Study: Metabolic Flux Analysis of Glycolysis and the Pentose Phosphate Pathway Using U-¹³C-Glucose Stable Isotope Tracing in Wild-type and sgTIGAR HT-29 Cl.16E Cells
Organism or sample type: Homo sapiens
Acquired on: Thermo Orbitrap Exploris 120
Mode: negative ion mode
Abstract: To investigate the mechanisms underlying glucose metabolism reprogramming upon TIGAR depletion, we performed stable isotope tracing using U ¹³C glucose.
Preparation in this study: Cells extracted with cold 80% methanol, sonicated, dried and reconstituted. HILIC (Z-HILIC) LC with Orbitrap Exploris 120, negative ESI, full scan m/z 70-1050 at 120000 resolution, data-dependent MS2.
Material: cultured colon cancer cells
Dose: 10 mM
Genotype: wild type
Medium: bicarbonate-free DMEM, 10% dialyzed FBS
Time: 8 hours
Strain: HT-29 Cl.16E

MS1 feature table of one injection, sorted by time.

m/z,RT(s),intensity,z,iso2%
720.808,225,8.1e5,-,-
818.785,225,6.9e5,1,71
722.806,225,6.1e5,-,-
352.959,225,2.7e5,-,-
430.873,225,2.4e5,-,-
940.806,226,1.7e6,-,-
330.898,226,1.1e6,1,18
156.995,226,7.0e5,1,92
232.921,226,2.8e5,-,-
822.781,226,2.4e5,-,-
428.875,226,9.9e5,-,-
1038.783,226,7.5e5,1,-
624.829,226,7.4e5,1,34
71.875,226,6.0e5,-,-
724.804,226,2.9e5,-,-
827.859,226,2.1e5,-,-
1042.781,226,1.8e5,-,-
201.071,226,5.1e5,-,-
329.904,226,1.9e5,-,-
1022.809,226,1.9e5,-,-
203.087,227,1.3e6,-,-
352.930,227,2.5e5,-,-
152.996,227,1.3e6,-,-
156.987,227,5.9e5,-,-
943.808,227,3.0e5,-,-
508.887,227,2.4e5,-,-
494.957,227,2.2e5,-,-
446.927,227,2.1e5,-,-
858.720,227,2.0e5,-,-
250.973,227,2.0e5,-,-
528.850,227,1.8e5,-,-
454.917,227,7.2e5,-,-
590.832,227,5.7e5,1,-
533.928,227,3.0e5,-,-
156.006,227,2.6e5,-,-
926.832,227,2.5e5,-,-
958.695,227,2.4e5,-,-
240.992,227,2.1e5,-,-
589.837,227,1.8e5,-,-
130.087,227,6.6e5,-,-
338.969,228,6.4e5,-,-
786.786,228,9.6e5,1,29
604.865,228,5.6e5,-,-
631.905,228,3.2e5,-,-
408.911,228,8.4e5,-,-
632.900,228,8.0e5,1,-
828.854,228,4.2e5,-,-
396.979,228,3.0e5,-,-
312.927,228,2.4e5,-,-
651.876,228,2.3e5,-,-
215.033,228,2.3e5,-,-
436.906,228,2.2e5,-,-
784.788,229,1.6e6,-,-
980.741,229,9.1e5,-,-
924.833,229,4.3e5,1,-
729.882,229,2.5e5,-,-
139.976,229,2.2e5,-,-
944.804,229,4.8e5,-,-
1040.782,229,4.7e5,1,-
338.929,229,3.9e5,-,-
984.738,229,2.3e5,-,-
630.902,229,1.9e6,-,-
882.765,229,1.3e6,1,-
552.894,229,6.8e5,1,-
730.877,229,5.8e5,-,-
534.923,229,5.5e5,-,-
941.810,229,4.5e5,-,-
690.807,229,2.8e5,-,-
885.766,229,2.4e5,-,-
686.811,230,1.8e6,-,-
650.872,230,1.0e6,-,-
310.934,230,9.6e5,-,-
748.849,230,8.7e5,1,-
846.826,230,7.4e5,-,-
982.740,230,6.7e5,-,-
71.875,230,6.7e5,-,-
152.996,230,6.7e5,-,-
82.762,230,3.6e5,-,-
72.098,230,2.7e5,-,-
606.862,230,2.7e5,-,-
355.919,230,2.5e5,-,-
981.745,230,2.4e5,-,-
258.964,230,1.8e5,-,-
942.805,230,1.4e6,-,-
435.951,230,3.9e5,-,-
490.857,230,2.8e5,-,-
82.984,230,1.8e5,-,-
532.925,230,1.6e6,-,-
688.809,230,9.5e5,1,-
884.763,230,8.1e5,-,-
826.856,230,7.1e5,-,-
785.791,230,3.0e5,-,-
886.761,230,3.0e5,-,-
312.932,230,2.2e5,-,-
728.879,230,1.3e6,-,-
588.834,230,1.1e6,-,-
337.974,230,4.0e5,-,-
687.814,230,3.0e5,-,-
299.003,230,2.8e5,-,-
983.743,230,2.1e5,-,-
240.952,230,1.8e5,-,-
89.024,231,1.6e6,-,-
203.087,231,1.1e6,-,-
506.888,231,6.3e5,1,-
410.910,231,2.3e5,-,-
436.946,231,6.2e5,-,-
250.973,231,3.9e5,-,-
446.927,231,3.0e5,-,-
544.904,231,2.9e5,-,-
120.032,231,2.4e5,-,-
642.881,231,2.0e5,-,-
156.006,231,6.7e5,-,-
78.959,231,2.0e5,-,-
740.858,231,1.8e5,-,-
868.789,232,2.1e5,-,-
132.946,232,1.5e6,-,-
211.082,232,2.2e5,-,-
157.994,232,1.8e6,-,-
392.880,232,1.9e5,-,-
159.965,233,4.8e5,-,-
768.814,233,4.1e5,1,58
74.025,233,3.5e5,-,-
866.791,233,3.3e5,1,-
964.768,233,2.2e5,-,-
203.023,233,1.9e5,-,-
201.026,233,1.1e6,-,-
712.905,233,2.3e5,1,47
614.928,233,3.2e5,-,-
118.041,233,4.8e5,-,-
490.914,233,1.8e5,-,-
130.087,234,6.3e5,-,-
670.837,234,4.8e5,1,40
516.951,234,3.2e5,1,24
418.974,234,5.9e5,1,-
159.965,234,5.8e5,-,-
223.020,234,4.2e5,-,-
265.043,234,2.6e5,-,-
320.997,234,7.7e5,-,-
311.098,234,2.8e5,-,-
167.066,234,7.7e5,-,-
74.024,234,2.9e5,-,-
409.075,234,1.9e5,-,-
392.937,234,1.8e5,-,-
118.041,235,7.4e5,-,-
113.024,235,7.0e5,-,-
161.046,235,6.4e5,1,-
399.151,235,5.5e5,1,-
112.052,235,4.8e5,-,-
89.043,235,3.3e5,-,-
572.860,235,2.7e5,1,45
322.135,235,2.5e5,-,-
71.014,235,2.4e5,-,-
259.023,235,2.3e5,-,-
405.171,235,2.0e5,-,-
89.024,235,1.8e6,-,-
85.029,235,4.1e5,-,-
235.974,235,2.5e5,-,-
92.034,235,1.2e6,-,-
221.031,235,1.0e6,1,-
119.017,235,5.2e5,-,-
198.055,235,1.8e5,-,-
298.130,235,2.0e5,-,-
83.025,236,2.4e5,-,-
134.047,236,3.6e5,-,-
654.863,236,2.1e5,-,-
752.840,236,2.1e5,-,-
242.044,237,3.6e5,-,-
116.972,238,3.6e5,-,-
173.057,238,1.9e5,-,-
116.973,239,4.3e5,-,-
143.991,240,3.3e5,-,-
159.965,240,4.1e5,-,-
162.940,241,2.6e5,-,-
116.972,241,4.2e5,-,-
143.991,241,3.6e5,-,-
158.939,241,2.2e5,-,-
154.947,242,3.4e5,-,-
172.958,242,2.4e5,-,-
154.062,243,4.6e5,-,-
228.028,243,3.8e5,1,9
188.010,243,3.1e5,-,-
212.054,243,9.1e5,1,-
114.056,243,5.1e5,-,-
231.002,243,4.7e5,1,9
283.091,243,4.2e5,1,-
149.046,243,4.1e5,-,-
299.065,243,2.3e5,1,-
215.029,243,1.4e6,1,2
75.009,243,2.7e5,-,-
119.947,244,2.1e5,-,-
77.015,245,5.4e5,-,-
143.991,245,3.9e5,-,-
305.023,245,1.9e5,-,-
217.003,245,6.4e5,-,-
116.973,245,4.2e5,-,-
146.966,245,7.4e5,-,-
194.906,245,1.9e5,-,-
224.021,246,6.7e5,-,-
126.003,246,4.1e5,-,-
220.007,246,3.3e5,-,-
79.957,246,2.5e5,-,-
300.040,246,3.4e5,-,-
215.040,246,2.3e5,-,-
224.959,246,4.9e5,-,-
130.062,247,8.1e5,-,-
90.047,247,1.8e5,-,-
293.033,247,6.1e5,-,-
87.045,247,3.7e5,-,-
134.895,247,1.3e6,-,-
90.055,247,9.4e5,-,-
580.971,247,6.6e5,1,-
89.052,247,6.3e5,-,-
596.945,247,4.5e5,1,31
117.019,247,3.9e5,-,-
221.966,247,2.7e5,-,-
574.963,247,2.3e5,-,-
253.144,247,2.2e5,-,-
449.948,247,2.1e5,-,-
603.000,247,2.1e5,-,-
105.019,247,1.9e5,-,-
193.082,247,1.8e5,-,-
75.009,247,1.2e6,-,-
433.975,247,6.1e5,-,-
558.989,247,5.3e5,-,-
114.056,247,5.3e5,-,-
136.892,247,4.7e5,-,-
133.014,247,4.5e5,-,-
168.989,247,3.9e5,-,-
411.993,247,3.1e5,-,-
134.047,247,2.8e5,-,-
809.019,247,1.9e5,-,-
481.977,247,1.8e5,-,-
249.022,248,1.5e6,1,13
499.051,248,6.1e5,-,-
521.033,248,5.2e5,-,-
138.040,248,5.1e5,-,-
537.007,248,4.3e5,-,-
121.033,248,4.3e5,-,-
374.037,248,3.3e5,-,-
288.974,248,3.2e5,-,-
630.121,248,2.7e5,-,-
505.106,248,2.6e5,-,-
199.039,248,2.2e5,-,-
141.048,248,1.9e5,-,-
771.063,248,1.8e5,-,-
92.034,248,1.1e6,-,-
90.055,248,6.9e5,-,-
543.015,248,6.2e5,-,-
396.019,248,4.8e5,-,-
440.029,248,2.3e5,-,-
527.088,248,2.0e5,-,-
89.024,248,1.7e6,-,-
418.001,248,1.3e6,-,-
564.997,248,1.1e6,-,-
424.055,248,9.6e5,-,-
125.004,248,7.9e5,-,-
179.056,248,4.7e5,-,-
587.026,248,3.5e5,-,-
106.981,248,2.9e5,-,-
93.055,248,2.4e5,-,-
385.131,248,2.3e5,-,-
82.954,248,1.8e5,-,-
566.993,248,1.8e5,-,-
571.052,248,6.9e5,-,-
430.110,248,5.0e5,-,-
85.004,248,4.2e5,-,-
577.107,248,4.2e5,-,-
101.024,248,1.8e5,-,-
523.067,249,1.7e6,-,-
235.037,249,1.6e6,-,-
112.052,249,1.3e6,-,-
241.092,249,1.1e6,-,-
181.966,249,8.1e5,-,-
506.058,249,4.2e5,-,-
353.007,249,3.7e5,-,-
113.024,249,3.0e5,-,-
183.963,249,2.9e5,-,-
188.021,249,2.6e5,-,-
662.062,249,1.2e6,-,-
232.090,249,1.1e6,-,-
944.038,249,1.8e6,-,-
950.092,249,1.7e6,-,-
118.970,249,1.7e6,-,-
485.003,249,1.1e6,-,-
198.975,250,1.5e6,-,-
580.059,250,1.4e6,-,-
282.976,250,1.3e6,-,-
447.035,250,7.5e5,-,-
403.000,250,6.8e5,-,-
528.985,250,1.7e6,-,-
373.010,250,1.5e6,-,-
937.002,250,1.2e6,-,-
283.028,250,9.2e5,-,-
990.024,250,8.6e5,-,-
223.027,250,8.2e5,-,-
1026.041,250,6.4e5,-,-
387.041,250,1.9e6,-,-
610.988,250,1.6e6,-,-
76.256,250,8.5e5,-,-
774.994,250,7.6e5,-,-
772.997,250,1.8e6,-,-
203.074,250,1.6e6,-,-
446.982,250,1.5e6,-,-
127.001,250,1.4e6,-,-
783.026,250,7.1e5,-,-
96.757,250,6.2e5,-,-
855.000,251,1.3e6,-,-
291.007,251,1.7e6,-,-
692.991,251,1.4e6,-,-
158.260,251,5.9e5,-,-
1043.552,252,1.4e6,-,-
390.034,252,1.2e6,-,-
1020.084,252,1.0e6,-,-
88.672,252,9.0e5,-,-
1031.567,252,7.9e5,-,-
537.017,252,1.5e6,-,-
619.020,252,1.4e6,-,-
76.256,252,9.3e5,-,-
106.784,253,1.6e6,-,-
455.014,253,1.5e6,-,-
973.529,253,1.3e6,-,-
211.001,253,1.6e6,-,-
891.025,253,1.5e6,-,-
921.049,253,1.5e6,-,-
882.052,253,1.1e6,-,-
606.946,253,1.0e6,-,-
964.056,253,7.1e5,-,-
124.002,253,1.1e6,-,-
305.007,254,1.0e6,-,-
223.013,254,1.1e6,-,-
551.004,255,1.9e6,-,-
973.530,255,1.8e6,-,-
96.757,255,7.8e5,-,-
472.037,255,1.3e6,-,-
106.784,255,1.3e6,-,-
606.956,255,1.1e6,-,-
961.015,255,9.8e5,-,-
701.022,255,1.5e6,-,-
850.023,255,8.6e5,-,-
137.759,256,7.4e5,-,-
986.012,256,1.6e6,-,-
964.055,256,6.8e5,-,-
308.031,257,5.4e5,-,-
97.784,257,4.5e5,-,-
633.001,257,1.3e6,-,-
469.012,257,9.7e5,-,-
715.006,257,8.6e5,-,-
783.025,257,6.4e5,-,-
905.011,257,5.2e5,-,-
740.003,257,1.3e6,-,-
921.048,257,6.2e5,-,-
856.078,257,6.0e5,-,-
70.449,258,1.5e6,-,-
282.976,258,8.9e5,-,-
390.034,258,7.5e5,-,-
606.952,258,7.3e5,-,-
552.050,258,6.5e5,-,-
272.019,258,1.8e6,-,-
283.028,258,7.5e5,-,-
364.979,258,7.1e5,-,-
1010.043,258,5.2e5,-,-
305.013,259,1.6e6,-,-
1015.032,259,6.1e5,-,-
937.004,259,6.3e5,-,-
202.074,259,6.2e5,-,-
928.043,259,9.7e5,-,-
554.007,259,5.9e5,-,-
365.031,259,5.5e5,-,-
658.000,259,1.0e6,-,-
920.548,259,9.2e5,-,-
198.976,259,5.3e5,-,-
387.012,260,1.7e6,-,-
410.987,260,1.6e6,-,-
895.018,260,1.3e6,-,-
1031.024,260,4.2e5,-,-
223.013,260,7.8e5,-,-
944.509,260,7.0e5,-,-
492.990,261,1.6e6,-,-
891.527,261,1.2e6,-,-
112.052,261,6.3e5,-,-
977.021,261,6.0e5,-,-
209.004,261,4.2e5,-,-
345.015,261,1.4e6,-,-
328.984,261,6.7e5,-,-
985.510,261,6.2e5,-,-
509.022,261,1.9e6,-,-
813.015,261,1.5e6,1,-
850.023,261,6.6e5,-,-
732.016,261,6.2e5,-,-
305.014,261,1.4e6,-,-
447.035,261,8.7e5,-,-
223.027,261,7.6e5,-,-
99.006,261,6.2e5,-,-
241.093,261,5.1e5,-,-
554.007,262,6.3e5,-,-
485.003,262,1.2e6,-,-
862.004,262,1.1e6,-,-
223.013,262,5.8e5,-,-
862.505,262,5.2e5,-,-
741.003,262,4.5e5,-,-
